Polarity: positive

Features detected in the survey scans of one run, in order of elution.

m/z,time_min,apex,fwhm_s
291.250,17.71,4.8e1,9
485.377,17.72,1.5e2,7
599.500,17.72,1.4e2,6
499.393,17.72,1.1e2,7
647.608,17.72,1.1e2,9
682.592,17.72,1.1e2,6
217.105,17.72,1.0e2,6
659.598,17.72,9.8e1,7
555.438,17.72,7.7e1,8
680.574,17.72,6.2e1,4
832.207,17.72,5.0e1,6
744.700,17.72,4.9e1,5
450.390,17.72,1.3e2,8
696.611,17.72,1.0e2,7
456.441,17.72,7.9e1,21
457.345,17.72,6.7e1,5
432.346,17.72,5.2e1,3
621.594,17.73,1.4e2,5
544.460,17.73,1.3e2,4
626.534,17.73,1.1e2,4
583.576,17.73,1.0e2,6
502.414,17.73,1.0e2,5
395.332,17.73,8.8e1,5
611.491,17.73,8.0e1,4
405.309,17.73,7.0e1,16
768.651,17.73,6.8e1,6
381.320,17.73,5.2e1,6
856.675,17.73,5.0e1,6
476.407,17.74,1.3e2,51
443.326,17.74,1.2e2,38
461.372,17.74,1.2e2,15
453.406,17.74,1.2e2,13
641.539,17.74,1.2e2,7
488.395,17.74,1.1e2,15
690.667,17.74,1.1e2,7
462.392,17.74,1.1e2,14
449.373,17.74,1.1e2,18
677.642,17.74,1.0e2,11
429.307,17.74,9.9e1,5
484.478,17.74,9.4e1,7
726.629,17.74,9.3e1,2
689.518,17.74,9.0e1,6
611.498,17.74,8.8e1,4
500.402,17.74,8.7e1,5
426.391,17.74,8.5e1,17
582.472,17.74,7.5e1,5
716.688,17.74,6.8e1,6
716.539,17.74,6.7e1,9
730.698,17.74,5.6e1,7
367.319,17.74,5.2e1,6
458.352,17.74,5.1e1,4
626.644,17.74,5.1e1,6
424.366,17.75,1.5e2,17
495.451,17.75,1.4e2,6
687.596,17.75,1.3e2,9
658.490,17.75,1.3e2,4
658.609,17.75,1.2e2,6
447.350,17.75,1.1e2,12
597.482,17.75,1.1e2,10
613.510,17.75,1.1e2,4
411.353,17.75,1.1e2,32
439.384,17.75,1.1e2,8
433.342,17.75,9.9e1,7
422.361,17.75,9.9e1,30
583.471,17.75,9.0e1,12
471.357,17.75,8.9e1,10
486.386,17.75,8.5e1,5
732.576,17.75,8.0e1,4
568.458,17.75,7.7e1,5
215.123,17.75,6.5e1,8
539.509,17.76,1.4e2,7
477.401,17.76,1.4e2,11
473.357,17.76,1.3e2,4
678.654,17.76,1.3e2,5
483.448,17.76,1.1e2,5
437.372,17.76,1.1e2,18
407.327,17.76,1.1e2,19
469.430,17.76,1.1e2,10
702.660,17.76,1.1e2,6
380.325,17.76,1.0e2,7
686.630,17.76,1.0e2,4
704.672,17.76,9.4e1,4
394.333,17.76,9.0e1,20
514.415,17.76,8.9e1,6
470.458,17.76,8.1e1,3
673.516,17.76,7.8e1,5
539.413,17.76,6.3e1,4
790.581,17.76,6.3e1,5
745.569,17.76,6.1e1,5
354.285,17.76,5.5e1,4
499.487,17.76,4.8e1,3
559.470,17.77,1.4e2,9
463.383,17.77,1.3e2,7
475.386,17.77,1.3e2,7
481.433,17.77,1.2e2,15
459.343,17.77,1.1e2,7
436.377,17.77,1.0e2,8
569.570,17.77,7.7e1,8
639.643,17.77,6.8e1,3
412.372,17.77,5.8e1,8
195.123,17.77,5.0e1,3
338.337,17.77,4.9e1,3
403.297,17.77,4.5e1,3
567.550,17.77,1.5e2,4
585.479,17.77,1.4e2,13
543.439,17.77,1.4e2,9
421.341,17.77,1.3e2,20
654.572,17.77,1.2e2,7
617.558,17.77,1.2e2,5
627.527,17.77,1.2e2,8
631.570,17.77,1.1e2,5
409.345,17.77,1.1e2,11
408.349,17.77,1.0e2,12
423.349,17.77,1.0e2,8
555.453,17.77,9.3e1,8
718.696,17.77,7.6e1,5
352.299,17.77,5.4e1,8
907.697,17.77,4.6e1,3
907.237,17.77,4.4e1,7
734.734,17.77,3.9e1,6
527.418,17.78,1.4e2,49
487.375,17.78,1.4e2,8
545.460,17.78,1.3e2,8
512.398,17.78,1.3e2,4
467.419,17.78,1.2e2,7
411.349,17.78,1.1e2,4
397.340,17.78,1.0e2,3
431.324,17.78,9.7e1,16
726.618,17.78,9.3e1,3
391.283,17.78,8.4e1,9
368.304,17.78,6.6e1,10
402.288,17.78,5.6e1,4
611.176,17.78,4.5e1,5
623.611,17.79,1.3e2,7
651.633,17.79,9.4e1,4
415.293,17.79,8.8e1,2
322.291,17.79,8.4e1,10
484.815,17.80,6.7e1,4
495.796,17.81,1.3e2,2
445.786,17.81,1.1e2,2
508.819,17.81,1.1e2,2
720.584,17.81,8.7e1,3
104.009,17.82,1.1e2,2
193.983,17.82,1.0e2,2
462.807,17.83,1.1e2,2
137.969,17.83,6.9e1,4
145.926,17.83,1.4e2,4
103.958,17.83,1.2e2,4
452.772,17.83,6.2e1,2
170.967,17.84,8.4e1,2
199.983,17.85,1.1e2,4
130.010,17.85,1.0e2,10
294.860,17.86,1.5e2,5
156.971,17.86,9.2e1,6
109.022,17.86,4.5e1,12
326.878,17.87,7.3e1,5
163.994,17.87,5.6e1,8
253.842,17.87,4.2e1,5
394.766,17.87,3.9e1,6
279.860,17.88,6.5e1,7
102.016,17.88,5.2e1,5
143.043,17.88,3.5e1,16
110.521,17.88,8.9e1,13
304.881,17.89,1.1e2,4
171.995,17.89,1.1e2,16
305.881,17.89,6.5e1,6
138.997,17.89,5.9e1,11
112.962,17.89,5.9e1,18
200.997,17.89,5.8e1,13
163.991,17.89,4.4e1,8
371.785,17.89,4.2e1,8
109.964,17.89,3.6e1,4
169.980,17.90,1.1e2,12
277.863,17.90,1.0e2,9
512.805,17.90,4.9e1,9
246.935,17.90,3.9e1,9
449.792,17.91,4.0e1,7
453.774,17.92,7.2e1,8
276.891,17.92,6.7e1,3
247.943,17.93,7.5e1,15
480.709,17.93,7.1e1,7
494.796,17.93,6.0e1,5
525.701,17.93,3.4e1,10
147.970,17.94,1.3e2,14
102.017,17.94,5.3e1,4
301.885,17.94,5.1e1,6
597.633,17.94,4.5e1,4
408.779,17.94,1.4e2,12
297.880,17.94,1.4e2,9
304.887,17.94,1.1e2,9
275.886,17.94,1.0e2,10
153.002,17.94,5.2e1,6
176.974,17.94,3.8e1,11
114.968,17.95,1.2e2,20
155.990,17.95,6.3e1,9
131.972,17.95,3.6e1,16
156.973,17.96,8.2e1,4
263.865,17.96,6.7e1,17
363.787,17.97,1.3e2,8
289.874,17.97,6.4e1,4
